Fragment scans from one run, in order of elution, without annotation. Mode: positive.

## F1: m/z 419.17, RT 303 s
(83.0494,92)
(95.0492,105)
(99.0442,95)
(107.0858,90)
(109.0648,109)
(119.0854,83)
(135.0806,131)
(141.0540,82)
(147.0805,112)
(151.0758,95)
(153.0547,77)
(157.1015,97)
(189.0907,109)
(191.1064,89)
(215.1067,79)
(227.1068,79)
(231.1016,91)
(337.1425,90)
(355.1168,77)
(355.1557,142)
(356.1529,87)
(367.1406,82)
(373.1665,81)
(374.1649,91)
(383.1871,87)
(401.1636,184)
(402.1525,147)
(419.1705,1000)

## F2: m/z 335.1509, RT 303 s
(107.0857,129)
(119.0856,116)
(145.1013,175)
(157.1014,207)
(159.1169,154)
(169.1011,117)
(171.1165,132)
(173.0956,164)
(183.1168,143)
(187.1118,174)
(189.0903,125)
(211.1130,141)
(215.1060,187)
(225.1274,127)
(229.1224,213)
(243.1381,192)
(271.1333,285)
(287.1389,170)
(289.1436,180)
(290.1412,170)
(299.1275,131)
(303.1320,154)
(317.1054,121)
(317.1395,279)
(317.1768,132)
(318.1355,249)
(318.1726,143)
(335.1490,1000)

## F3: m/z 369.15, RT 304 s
(101.0598,402)
(157.1019,334)
(171.1169,345)
(201.1275,338)
(203.1066,389)
(215.1072,341)
(217.1229,416)
(229.1226,427)
(243.1377,337)
(245.1172,471)
(259.1328,333)
(271.1327,396)
(273.1123,348)
(275.1279,319)
(287.1277,375)
(289.1432,717)
(291.1232,317)
(305.1383,557)
(307.1173,371)
(307.1536,574)
(317.1385,681)
(333.1328,495)
(335.1118,626)
(335.1492,1000)
(351.1449,424)
(353.1230,405)
(353.1603,847)
(369.1523,621)

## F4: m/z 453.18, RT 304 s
(95.0493,265)
(97.0649,234)
(109.0649,242)
(123.0806,236)
(199.1118,279)
(215.1071,226)
(225.1276,227)
(283.1325,340)
(311.1281,274)
(313.1432,254)
(329.1381,302)
(355.1552,347)
(371.1499,271)
(373.1272,271)
(373.1664,465)
(390.1586,257)
(391.1320,295)
(391.1804,276)
(401.1637,477)
(417.1514,291)
(418.1530,280)
(419.1311,333)
(419.1786,500)
(435.1667,235)
(436.1577,264)
(437.1429,260)
(447.3445,296)
(453.1750,1000)

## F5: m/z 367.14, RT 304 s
(157.1013,302)
(171.1174,319)
(173.0965,292)
(187.1123,356)
(215.1075,287)
(229.1224,348)
(241.1232,283)
(243.1021,296)
(243.1385,311)
(257.1172,297)
(259.1339,297)
(275.1281,273)
(287.1277,403)
(303.1229,440)
(305.1378,488)
(315.1222,324)
(315.1588,518)
(318.0974,328)
(321.1336,325)
(331.1544,344)
(333.1331,752)
(333.1702,299)
(336.1075,430)
(349.1284,513)
(349.1664,433)
(350.1662,349)
(351.1444,733)
(367.1366,1000)

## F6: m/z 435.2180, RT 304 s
(86.0967,24)
(95.0491,18)
(107.0855,19)
(109.0648,24)
(119.0857,17)
(123.0802,16)
(125.0597,16)
(133.1011,16)
(147.0804,20)
(163.0757,18)
(199.1122,16)
(215.1068,17)
(253.1220,19)
(255.1378,16)
(283.1327,16)
(297.1473,21)
(311.1282,16)
(353.1385,18)
(355.1546,18)
(371.1488,23)
(372.1467,18)
(373.1660,21)
(389.1626,20)
(401.1603,19)
(417.1526,28)
(418.1425,33)
(419.1756,22)
(435.2198,1000)

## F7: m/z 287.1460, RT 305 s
(81.0700,8)
(83.0493,11)
(93.0699,10)
(97.0651,7)
(99.0917,9)
(107.0855,10)
(109.0649,10)
(119.0857,8)
(121.1013,11)
(123.0804,9)
(125.0597,8)
(131.0854,8)
(135.0804,8)
(137.0962,8)
(143.0858,8)
(145.1013,8)
(147.0807,9)
(149.0963,11)
(151.0758,8)
(165.0915,8)
(167.0705,8)
(207.1018,8)
(221.0810,7)
(239.0917,8)
(241.1230,7)
(253.1071,16)
(271.1180,10)
(287.1465,1000)

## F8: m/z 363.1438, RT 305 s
(109.0647,108)
(157.1015,159)
(161.0961,138)
(171.1171,123)
(173.0962,101)
(183.1172,128)
(185.0966,114)
(199.1119,113)
(211.1123,107)
(229.1228,133)
(243.1376,116)
(253.1229,120)
(257.1180,124)
(271.1329,157)
(287.1389,189)
(299.1280,199)
(299.1638,156)
(300.1256,101)
(301.1430,103)
(317.1393,222)
(318.1360,133)
(327.1223,104)
(345.1346,275)
(345.1718,134)
(346.1283,132)
(346.1698,170)
(347.1505,161)
(363.1430,1000)

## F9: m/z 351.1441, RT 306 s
(157.1014,230)
(171.1168,197)
(173.0963,206)
(187.1121,179)
(199.1118,253)
(201.0908,183)
(203.1068,201)
(213.1267,197)
(217.1230,222)
(227.1071,257)
(241.1223,245)
(243.1385,202)
(245.1166,219)
(259.1324,213)
(269.1176,179)
(271.1327,215)
(273.1127,184)
(287.1281,328)
(287.1642,186)
(289.1440,214)
(305.1382,332)
(315.1223,197)
(317.1391,214)
(333.1346,445)
(334.1322,251)
(334.1678,225)
(335.1495,296)
(351.1433,1000)

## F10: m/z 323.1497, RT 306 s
(119.0855,230)
(123.0805,234)
(133.1012,230)
(145.1013,213)
(157.1011,223)
(161.0956,224)
(171.1166,243)
(175.1123,184)
(187.1120,203)
(189.0910,208)
(199.1117,195)
(203.1067,255)
(217.1219,302)
(231.1379,224)
(241.1228,209)
(243.1381,188)
(245.1167,218)
(259.1328,355)
(261.1491,193)
(277.1429,192)
(278.1404,232)
(287.1279,294)
(289.1431,188)
(305.1393,422)
(306.1352,405)
(307.1175,201)
(307.1542,283)
(323.1484,1000)

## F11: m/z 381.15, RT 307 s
(119.0857,254)
(157.1013,249)
(171.1169,242)
(173.0963,251)
(187.1120,220)
(215.1072,274)
(227.1080,223)
(229.1221,269)
(241.1220,238)
(255.1381,238)
(257.1166,266)
(271.1325,321)
(273.1485,249)
(283.1324,241)
(299.1279,321)
(301.1431,422)
(317.1387,327)
(319.1541,313)
(329.1387,340)
(335.1492,262)
(345.1342,335)
(347.1125,249)
(347.1493,625)
(363.1454,390)
(364.1384,303)
(365.1193,252)
(365.1614,507)
(381.1531,1000)

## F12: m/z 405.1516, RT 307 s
(83.0492,77)
(95.0493,81)
(95.0855,73)
(107.0855,72)
(109.0648,101)
(119.0854,94)
(151.0757,76)
(157.1015,98)
(201.0904,75)
(216.1752,161)
(241.1224,81)
(253.1218,87)
(255.1376,81)
(281.1163,85)
(299.1271,80)
(313.1428,88)
(323.1266,80)
(341.1387,96)
(341.1748,74)
(343.1516,90)
(359.1494,125)
(360.1478,75)
(370.1330,73)
(387.1430,188)
(387.1840,83)
(388.1362,119)
(388.1805,77)
(405.1535,1000)

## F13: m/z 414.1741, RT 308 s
(86.0967,566)
(89.0599,616)
(107.0855,340)
(123.0805,313)
(133.0858,414)
(171.1160,346)
(189.0910,342)
(231.1018,313)
(241.1228,314)
(259.0965,333)
(273.1120,476)
(287.1276,512)
(291.1225,370)
(301.1072,351)
(315.1219,425)
(315.1588,318)
(319.1180,450)
(333.1325,851)
(333.1702,475)
(337.1263,390)
(351.1443,751)
(361.1276,765)
(361.1660,488)
(365.1224,344)
(379.1360,1000)
(379.1765,517)
(380.1377,433)
(397.1499,612)

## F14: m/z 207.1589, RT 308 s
(83.0858,49)
(84.9599,535)
(89.0598,1000)
(90.0631,49)
(101.0962,125)
(102.9703,103)
(105.0337,27)
(105.0703,25)
(107.0703,42)
(119.0856,27)
(120.9810,29)
(125.9863,104)
(133.0860,132)
(133.1008,22)
(135.0442,80)
(143.9969,226)
(145.1222,26)
(147.0806,31)
(149.0601,62)
(151.0966,79)
(161.0969,26)
(162.0079,28)
(184.9695,49)
(189.1277,23)

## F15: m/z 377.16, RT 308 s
(107.0855,141)
(120.0808,170)
(135.0802,103)
(145.1015,86)
(157.1012,94)
(159.0808,98)
(161.0965,86)
(171.1166,104)
(197.0961,83)
(211.1121,83)
(225.1275,102)
(229.1227,88)
(243.1378,107)
(253.1225,120)
(267.1401,97)
(269.1539,91)
(271.1331,109)
(285.1483,128)
(313.1429,170)
(314.1420,89)
(331.1548,149)
(332.1528,101)
(341.1397,103)
(342.1394,96)
(359.1516,190)
(360.1449,174)
(360.1891,103)
(377.1596,1000)

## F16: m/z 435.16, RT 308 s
(83.0494,100)
(87.0441,112)
(89.0599,129)
(95.0493,110)
(105.0702,94)
(107.0857,88)
(109.0650,100)
(123.0805,100)
(161.0965,95)
(195.1169,86)
(199.1118,88)
(215.1077,90)
(265.1224,95)
(283.1336,95)
(309.1483,89)
(311.1279,100)
(313.1439,90)
(327.1595,98)
(357.1345,99)
(371.1504,129)
(372.1488,101)
(373.1649,119)
(389.1630,106)
(401.1648,167)
(417.1521,205)
(418.1455,120)
(419.1740,123)
(435.1650,1000)

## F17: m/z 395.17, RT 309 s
(157.1010,284)
(171.1170,312)
(187.1118,288)
(211.1119,283)
(215.1068,334)
(229.1228,277)
(241.1222,297)
(257.1169,303)
(271.1325,344)
(285.1484,323)
(287.1272,350)
(299.1274,270)
(313.1428,332)
(315.1214,425)
(315.1587,439)
(317.1382,299)
(331.1543,394)
(333.1327,467)
(343.1173,266)
(343.1546,347)
(359.1503,279)
(361.1277,649)
(361.1660,456)
(377.1632,449)
(378.1572,395)
(379.1351,654)
(379.1835,305)
(395.1686,1000)

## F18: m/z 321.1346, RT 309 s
(107.0852,149)
(109.0649,153)
(133.1012,158)
(145.1010,160)
(157.1013,211)
(159.0806,169)
(159.1171,172)
(161.0964,165)
(171.1169,192)
(173.0961,212)
(187.1116,205)
(201.1270,166)
(213.1283,153)
(215.1068,190)
(215.1428,158)
(229.1228,212)
(243.1382,148)
(257.1176,207)
(257.1536,197)
(275.1282,221)
(276.1254,177)
(285.1481,152)
(303.1231,331)
(303.1601,258)
(304.1190,223)
(304.1563,266)
(305.1390,149)
(321.1323,1000)

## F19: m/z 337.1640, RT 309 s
(145.1017,240)
(157.1009,261)
(159.1169,297)
(171.1170,279)
(173.0956,232)
(175.1113,221)
(189.0912,224)
(199.1117,236)
(203.1064,367)
(213.1274,249)
(217.1220,276)
(231.1021,309)
(231.1376,245)
(245.1176,295)
(259.1322,243)
(273.1125,286)
(273.1482,320)
(275.1274,271)
(291.1228,257)
(291.1591,223)
(301.1433,315)
(303.1224,254)
(315.1169,700)
(319.1179,394)
(319.1547,409)
(320.1517,394)
(321.1336,457)
(337.1644,1000)

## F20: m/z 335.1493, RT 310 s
(81.0702,115)
(105.0700,116)
(119.0855,118)
(145.1015,128)
(157.1017,151)
(171.1171,143)
(173.0962,162)
(175.1115,119)
(183.1173,171)
(187.1118,129)
(201.0909,144)
(201.1272,119)
(203.1065,121)
(211.1116,141)
(215.1058,178)
(229.1223,243)
(243.1380,202)
(253.1221,114)
(257.1159,140)
(271.1328,238)
(272.1318,115)
(289.1437,230)
(290.1413,180)
(299.1281,142)
(317.1402,298)
(318.1354,271)
(318.1729,182)
(335.1484,1000)

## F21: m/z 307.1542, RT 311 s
(119.0855,147)
(145.1014,173)
(157.1017,148)
(159.0802,156)
(159.1173,193)
(161.0960,168)
(171.1169,171)
(173.0960,177)
(173.1318,152)
(187.1118,178)
(201.0900,162)
(201.1275,160)
(215.1081,181)
(217.1224,149)
(218.9791,178)
(229.1219,203)
(243.1384,173)
(243.1770,212)
(245.1149,152)
(262.1439,186)
(271.1328,147)
(276.1237,158)
(289.1090,211)
(289.1443,251)
(290.1046,160)
(290.1402,337)
(290.1757,148)
(307.1551,1000)

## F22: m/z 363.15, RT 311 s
(107.0856,559)
(123.0804,761)
(157.1008,530)
(159.0806,505)
(163.0753,555)
(171.1171,692)
(173.0956,567)
(183.1166,558)
(185.0963,621)
(187.1107,596)
(199.1120,511)
(201.0913,534)
(211.1130,697)
(227.1068,537)
(229.1219,644)
(243.1378,519)
(271.1321,553)
(285.1122,498)
(299.1276,778)
(299.1637,523)
(301.1444,599)
(317.1389,951)
(318.1369,498)
(345.1346,1000)
(345.1697,857)
(346.1330,557)
(346.1677,971)
(347.1511,751)

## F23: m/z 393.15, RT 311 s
(109.0648,122)
(159.0806,112)
(199.1123,114)
(201.0910,119)
(211.1122,134)
(213.1290,125)
(227.1074,153)
(229.1226,118)
(241.1226,192)
(255.1371,141)
(267.1387,119)
(269.1186,158)
(283.1321,173)
(287.1273,140)
(301.1436,170)
(311.1273,142)
(313.1429,168)
(315.1227,114)
(329.1387,237)
(331.1540,211)
(347.1442,146)
(357.1329,182)
(359.1495,212)
(375.1450,308)
(376.1386,185)
(376.1821,187)
(377.1619,271)
(393.1533,1000)

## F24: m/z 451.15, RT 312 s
(83.0495,174)
(95.0494,156)
(107.0857,140)
(109.0651,154)
(119.0858,155)
(125.0599,127)
(185.0961,131)
(189.0915,151)
(239.1071,150)
(253.1224,135)
(267.1376,128)
(269.1176,126)
(269.1544,146)
(281.1168,127)
(283.1321,133)
(297.1479,127)
(325.1447,128)
(327.1592,132)
(371.1495,266)
(387.1440,139)
(389.1596,250)
(399.1450,125)
(417.1541,307)
(433.1439,277)
(434.1902,242)
(435.1657,244)
(447.3476,245)
(451.1511,1000)

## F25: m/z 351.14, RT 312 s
(157.1013,207)
(159.0802,159)
(171.1168,198)
(173.0963,194)
(187.1120,188)
(189.0917,161)
(199.1120,169)
(203.1067,190)
(215.1071,161)
(217.1240,173)
(227.1074,230)
(229.1225,162)
(241.1237,183)
(243.1377,193)
(245.1159,163)
(259.1327,192)
(271.1329,171)
(287.1277,325)
(289.1432,237)
(305.1381,225)
(315.1223,167)
(317.1385,273)
(333.1333,336)
(333.1705,166)
(334.1321,206)
(334.1685,216)
(335.1496,412)
(351.1429,1000)

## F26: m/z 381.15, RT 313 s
(157.1015,280)
(161.0963,213)
(173.0962,285)
(211.1126,208)
(215.1073,252)
(229.1227,344)
(243.1385,227)
(255.1382,270)
(257.1173,258)
(257.1539,213)
(271.1325,272)
(273.1485,288)
(275.1274,205)
(289.1435,240)
(299.1271,353)
(301.1428,423)
(317.1384,386)
(319.1541,396)
(329.1379,266)
(335.1492,261)
(345.1329,291)
(347.1121,271)
(347.1491,551)
(363.1423,435)
(364.1405,365)
(365.1181,262)
(365.1613,493)
(381.1529,1000)

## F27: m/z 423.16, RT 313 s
(89.0599,404)
(109.0652,208)
(133.0861,246)
(159.0810,173)
(211.1126,176)
(225.1279,174)
(227.1071,177)
(229.1223,183)
(241.1243,169)
(269.1540,193)
(271.1328,197)
(283.1327,182)
(299.1277,234)
(313.1433,217)
(341.1381,198)
(343.1548,308)
(345.1349,173)
(359.1497,313)
(361.1662,281)
(371.1498,241)
(377.1608,186)
(387.1412,224)
(389.1219,183)
(389.1641,355)
(405.1517,327)
(406.1476,239)
(407.1767,270)
(423.1642,1000)

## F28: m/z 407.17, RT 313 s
(107.0858,131)
(109.0649,134)
(119.0857,145)
(171.1172,139)
(189.0907,127)
(227.1069,134)
(237.1281,118)
(241.1220,179)
(255.1375,148)
(257.1179,117)
(269.1172,129)
(283.1323,122)
(297.1483,132)
(301.1436,128)
(315.1588,122)
(325.1437,179)
(343.1552,220)
(345.1330,194)
(345.1720,124)
(371.1484,159)
(373.1271,149)
(373.1670,180)
(376.1412,120)
(389.1594,286)
(390.1603,206)
(391.1351,204)
(391.1831,137)
(407.1695,1000)

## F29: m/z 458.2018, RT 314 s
(83.0493,374)
(86.0967,860)
(87.0443,361)
(89.0598,674)
(93.0700,459)
(95.0493,393)
(107.0855,326)
(109.0650,367)
(117.0550,568)
(119.0857,387)
(133.0860,367)
(137.0600,355)
(147.0804,317)
(173.0958,379)
(187.1445,333)
(189.0910,335)
(203.1063,371)
(317.1395,340)
(331.1552,360)
(345.1336,317)
(359.1497,645)
(363.1432,416)
(377.1618,626)
(395.1743,380)
(405.1536,681)
(423.1700,1000)
(441.1895,317)
(447.3477,635)

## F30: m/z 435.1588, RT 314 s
(95.0494,113)
(109.0649,101)
(119.0857,115)
(135.0808,103)
(157.1016,94)
(173.0964,115)
(177.0908,103)
(237.1275,94)
(241.1223,96)
(253.1227,98)
(255.1380,91)
(265.1219,98)
(283.1329,102)
(299.1265,94)
(311.1637,118)
(355.1561,118)
(359.1493,90)
(371.1480,190)
(373.1674,102)
(383.1482,105)
(389.1575,140)
(399.1437,122)
(401.1641,154)
(404.1331,108)
(417.1524,199)
(418.1454,157)
(419.1746,139)
(435.1635,1000)

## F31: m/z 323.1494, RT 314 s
(107.0858,164)
(119.0856,190)
(123.0806,190)
(145.1012,198)
(147.0805,177)
(157.1013,176)
(159.1172,207)
(161.0964,187)
(171.1169,190)
(173.0963,183)
(175.1118,227)
(189.0915,234)
(189.1278,175)
(199.1119,182)
(203.1067,211)
(217.1228,303)
(231.1382,217)
(245.1169,199)
(259.1325,274)
(261.1478,266)
(277.1433,191)
(278.1400,199)
(287.1278,220)
(289.1429,168)
(305.1388,350)
(305.1746,195)
(306.1352,325)
(323.1483,1000)

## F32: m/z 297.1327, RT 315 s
(81.0700,273)
(95.0857,282)
(97.0651,240)
(101.0598,1000)
(105.0701,242)
(107.0858,359)
(109.1012,395)
(115.0754,425)
(119.0858,307)
(121.1014,258)
(135.0805,265)
(145.1013,278)
(161.0965,254)
(173.0953,237)
(177.0916,248)
(189.1278,252)
(191.1073,299)
(205.1225,329)
(217.1438,290)
(219.1022,417)
(233.1178,413)
(235.1331,255)
(245.1169,269)
(261.1109,266)
(263.1275,453)
(279.1222,446)
(281.1384,500)
(297.1308,607)

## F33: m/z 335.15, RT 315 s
(119.0856,129)
(123.0804,128)
(131.0856,131)
(133.1015,137)
(157.1012,193)
(159.1169,137)
(171.1171,176)
(173.0968,153)
(187.1122,168)
(197.1322,132)
(201.0916,140)
(211.1129,140)
(215.1065,135)
(215.1423,157)
(229.1222,273)
(243.1379,222)
(257.1172,146)
(271.1332,255)
(275.1262,136)
(289.1437,216)
(290.1421,147)
(299.1284,178)
(303.1339,166)
(317.1393,319)
(318.1381,244)
(318.1683,201)
(319.1551,146)
(335.1486,1000)

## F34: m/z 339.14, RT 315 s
(87.0442,504)
(99.0442,532)
(100.1122,759)
(107.0703,331)
(119.0856,342)
(159.1172,309)
(163.1330,771)
(171.1168,347)
(173.0965,350)
(182.1542,408)
(210.1490,460)
(213.1784,327)
(215.1073,389)
(217.1230,304)
(227.1758,447)
(231.1378,302)
(264.1231,302)
(275.1283,386)
(276.7275,525)
(277.1431,340)
(293.1387,368)
(303.1226,372)
(305.1378,531)
(317.1134,465)
(321.1334,480)
(322.1336,327)
(323.1492,627)
(339.1430,1000)

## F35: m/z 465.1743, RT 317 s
(83.0494,171)
(86.0967,163)
(93.0700,151)
(95.0491,197)
(107.0856,152)
(109.0649,176)
(119.0856,175)
(161.0964,147)
(163.0755,159)
(177.0914,156)
(185.0963,137)
(215.1069,140)
(227.1069,145)
(337.1422,132)
(355.1557,172)
(367.1544,153)
(383.1490,150)
(385.1639,208)
(401.1584,131)
(403.1758,155)
(413.1587,143)
(419.1702,149)
(431.1755,200)
(447.1609,222)
(447.3479,228)
(448.1635,174)
(449.1839,141)
(465.1730,1000)

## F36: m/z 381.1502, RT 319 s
(157.1011,267)
(173.0963,317)
(199.1124,274)
(201.0915,258)
(211.1120,249)
(213.1277,258)
(215.1071,287)
(229.1221,288)
(243.1377,263)
(255.1376,273)
(257.1178,361)
(271.1327,361)
(273.1484,304)
(283.1325,257)
(299.1270,331)
(301.1429,497)
(303.1229,330)
(317.1387,503)
(319.1538,415)
(329.1380,325)
(345.1328,343)
(347.1122,273)
(347.1499,718)
(363.1422,525)
(364.1362,279)
(364.1847,278)
(365.1601,695)
(381.1529,1000)

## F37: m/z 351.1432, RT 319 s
(109.0647,180)
(119.0858,166)
(145.1012,181)
(157.1012,224)
(159.1170,172)
(171.1167,203)
(173.0961,167)
(187.1119,169)
(199.1116,226)
(213.1273,172)
(217.1231,200)
(227.1071,200)
(241.1219,186)
(243.1392,213)
(245.1173,213)
(259.1328,239)
(271.1324,200)
(287.1282,298)
(287.1641,180)
(289.1433,200)
(305.1386,278)
(315.1218,220)
(315.1591,202)
(317.1385,249)
(333.1334,370)
(334.1685,217)
(335.1492,357)
(351.1428,1000)

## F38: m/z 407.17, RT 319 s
(107.0857,194)
(109.0651,180)
(171.1164,184)
(173.0957,178)
(211.1133,209)
(229.1214,199)
(241.1231,199)
(255.1385,207)
(281.1526,175)
(283.1324,219)
(287.1260,209)
(315.1584,192)
(327.1579,237)
(329.1372,196)
(343.1531,398)
(344.1562,216)
(345.1332,188)
(345.1672,180)
(361.1635,178)
(371.1474,246)
(373.1241,263)
(373.1667,239)
(375.1474,213)
(389.1596,346)
(390.1560,265)
(391.1335,293)
(391.1835,185)
(407.1679,1000)

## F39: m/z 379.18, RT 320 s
(171.1172,229)
(199.1121,222)
(213.0918,203)
(215.1073,212)
(241.1227,282)
(243.1377,222)
(255.1376,292)
(273.1478,221)
(287.1283,207)
(288.1251,229)
(297.1481,207)
(299.1280,211)
(299.1642,202)
(301.1437,257)
(315.1222,274)
(315.1587,442)
(317.1385,246)
(333.1335,241)
(334.1678,216)
(343.1546,306)
(345.1335,309)
(348.1446,237)
(361.1273,301)
(361.1664,376)
(362.1649,416)
(363.1440,435)
(363.1822,206)
(379.1754,1000)

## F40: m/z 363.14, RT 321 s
(109.0649,101)
(145.1012,105)
(157.1012,123)
(171.1167,161)
(197.0961,112)
(201.0900,99)
(213.1284,118)
(215.1074,118)
(225.1281,107)
(229.1230,132)
(239.1063,100)
(239.1428,106)
(257.1163,115)
(271.1331,163)
(283.1332,108)
(299.1277,235)
(299.1640,149)
(301.1428,142)
(317.1382,203)
(317.1752,106)
(318.1383,102)
(327.1593,133)
(345.1331,242)
(345.1713,239)
(346.1292,134)
(346.1678,174)
(347.1499,170)
(363.1429,1000)

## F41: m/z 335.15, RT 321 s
(107.0857,162)
(119.0857,150)
(135.0804,134)
(145.1016,157)
(157.1012,158)
(159.1167,137)
(171.1166,141)
(173.0963,176)
(173.1328,140)
(183.1169,135)
(187.1111,168)
(201.1269,143)
(211.1125,190)
(215.1077,212)
(229.1222,237)
(243.1379,230)
(271.1330,265)
(271.1686,134)
(275.1291,148)
(289.1432,239)
(290.1404,171)
(299.1274,161)
(303.1309,145)
(317.1387,367)
(317.1754,148)
(318.1356,341)
(318.1726,169)
(335.1476,1000)

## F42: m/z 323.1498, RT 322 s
(97.0649,257)
(107.0858,207)
(115.0754,612)
(119.0857,212)
(123.0805,196)
(157.1012,195)
(159.1169,198)
(161.0960,195)
(171.1171,276)
(173.0962,203)
(175.1119,210)
(199.1121,195)
(203.1067,218)
(217.1223,260)
(231.1387,196)
(245.1163,205)
(259.1326,354)
(261.1478,232)
(277.1438,245)
(287.1276,235)
(289.1071,194)
(289.1432,209)
(292.1184,247)
(305.1379,407)
(305.1741,214)
(306.1354,356)
(307.1538,265)
(323.1482,1000)

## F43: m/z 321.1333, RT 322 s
(109.0651,142)
(119.0856,147)
(145.1012,215)
(157.1011,204)
(159.0801,157)
(159.1167,201)
(171.1169,139)
(173.0963,185)
(187.1119,179)
(201.1272,170)
(213.1274,149)
(215.1065,177)
(215.1431,138)
(219.1009,141)
(229.1220,189)
(243.1355,151)
(257.1175,199)
(257.1528,232)
(259.1326,191)
(261.1131,151)
(275.1280,279)
(285.1128,156)
(285.1488,223)
(303.1229,260)
(303.1584,336)
(304.1208,180)
(304.1565,205)
(321.1325,1000)

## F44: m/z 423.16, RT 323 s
(83.0493,177)
(109.0651,178)
(135.0806,205)
(145.1012,191)
(161.0958,178)
(215.1074,232)
(255.1379,200)
(271.1334,205)
(285.1118,179)
(297.1483,203)
(299.1279,211)
(299.1637,180)
(313.1430,214)
(325.1427,226)
(341.1388,204)
(343.1545,380)
(345.1337,186)
(359.1490,318)
(361.1648,327)
(371.1497,273)
(377.1609,190)
(387.1406,186)
(389.1139,178)
(389.1615,445)
(405.1520,301)
(406.1536,258)
(407.1738,429)
(423.1620,1000)

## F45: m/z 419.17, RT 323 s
(83.0493,74)
(95.0492,73)
(95.0857,78)
(107.0855,74)
(109.0649,99)
(119.0855,81)
(125.0594,81)
(145.1011,73)
(159.0805,80)
(159.1168,76)
(161.0963,89)
(165.0914,75)
(173.0959,79)
(177.0910,83)
(185.0966,74)
(213.0911,77)
(216.1754,75)
(229.1215,77)
(309.1475,78)
(337.1421,83)
(355.1539,103)
(357.1721,83)
(373.1660,86)
(387.1488,75)
(388.1408,84)
(401.1606,182)
(402.1577,98)
(419.1696,1000)

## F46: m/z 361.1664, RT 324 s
(81.0701,115)
(83.0495,124)
(95.0491,112)
(95.0856,126)
(107.0858,135)
(109.0652,156)
(119.0858,174)
(123.0804,162)
(133.1013,129)
(145.1015,123)
(147.0807,126)
(157.1016,117)
(161.0964,113)
(171.1166,153)
(209.1329,121)
(213.1275,117)
(241.1225,133)
(255.1382,130)
(269.1539,152)
(273.1224,295)
(297.1480,182)
(301.1130,143)
(315.1590,188)
(325.1448,129)
(343.1180,174)
(343.1556,282)
(344.1526,212)
(361.1652,1000)

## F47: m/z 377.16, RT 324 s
(109.0649,95)
(119.0859,95)
(133.1012,98)
(157.1014,120)
(171.1166,138)
(173.0958,116)
(199.1120,114)
(211.1122,114)
(215.1072,98)
(225.1275,99)
(243.1374,122)
(257.1160,123)
(269.1538,108)
(271.1328,137)
(285.1483,133)
(299.1281,102)
(313.1434,229)
(314.1406,92)
(315.1580,128)
(331.1549,173)
(332.1533,101)
(341.1389,115)
(343.1556,111)
(359.1504,210)
(360.1435,182)
(360.1897,102)
(361.1663,142)
(377.1589,1000)

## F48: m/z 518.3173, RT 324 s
(89.0598,39)
(103.0755,434)
(104.0787,25)
(117.0547,1000)
(118.0580,61)
(133.0861,28)
(147.1017,149)
(161.0811,98)
(518.3217,49)

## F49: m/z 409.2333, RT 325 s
(107.0857,52)
(119.0853,48)
(123.0802,50)
(173.0962,54)
(201.0913,53)
(229.1225,64)
(241.1224,59)
(243.1378,59)
(253.1225,48)
(257.1160,48)
(281.1837,126)
(283.1326,64)
(287.1278,59)
(299.1277,66)
(301.1433,79)
(327.1590,49)
(329.1383,120)
(329.1750,65)
(331.1546,48)
(345.1336,70)
(347.1489,93)
(357.1324,61)
(375.1443,157)
(391.1338,65)
(391.1811,66)
(392.1772,70)
(393.1531,149)
(409.2315,1000)

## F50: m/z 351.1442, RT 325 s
(109.0650,191)
(157.1012,220)
(159.1172,189)
(171.1168,240)
(185.0964,222)
(187.1121,205)
(189.0909,203)
(199.1118,218)
(227.1068,191)
(229.1224,209)
(241.1225,217)
(243.1386,249)
(245.1169,260)
(259.1327,250)
(269.1172,187)
(271.1326,224)
(287.1275,313)
(289.1430,291)
(305.1379,308)
(315.1283,201)
(315.1538,205)
(317.1382,314)
(333.1328,435)
(333.1704,198)
(334.1338,223)
(334.1670,287)
(335.1491,339)
(351.1427,1000)

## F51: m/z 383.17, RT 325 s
(119.0857,328)
(161.0960,387)
(173.0964,353)
(215.1072,356)
(229.1227,341)
(231.1014,325)
(231.1377,441)
(243.1387,338)
(245.1171,408)
(259.1327,489)
(275.1278,463)
(285.1479,364)
(301.1425,396)
(303.1222,482)
(303.1582,552)
(319.1534,402)
(321.1331,529)
(321.1698,357)
(331.1168,411)
(331.1541,577)
(347.1488,393)
(349.1277,1000)
(349.1653,889)
(365.1598,380)
(366.1610,398)
(367.1357,691)
(367.1808,391)
(383.1709,424)

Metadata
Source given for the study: environmental samples
Mass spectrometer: Q Exactive
Preparation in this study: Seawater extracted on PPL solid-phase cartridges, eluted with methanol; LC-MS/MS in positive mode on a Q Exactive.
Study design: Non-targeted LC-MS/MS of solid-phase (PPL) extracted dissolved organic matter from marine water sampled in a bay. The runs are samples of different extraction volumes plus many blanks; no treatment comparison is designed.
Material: seawater dissolved organic matter
Method: positive mode
Extract: PPL solid-phase extraction
Study: Marine DOM Hawaii K-Bay Survey
Repository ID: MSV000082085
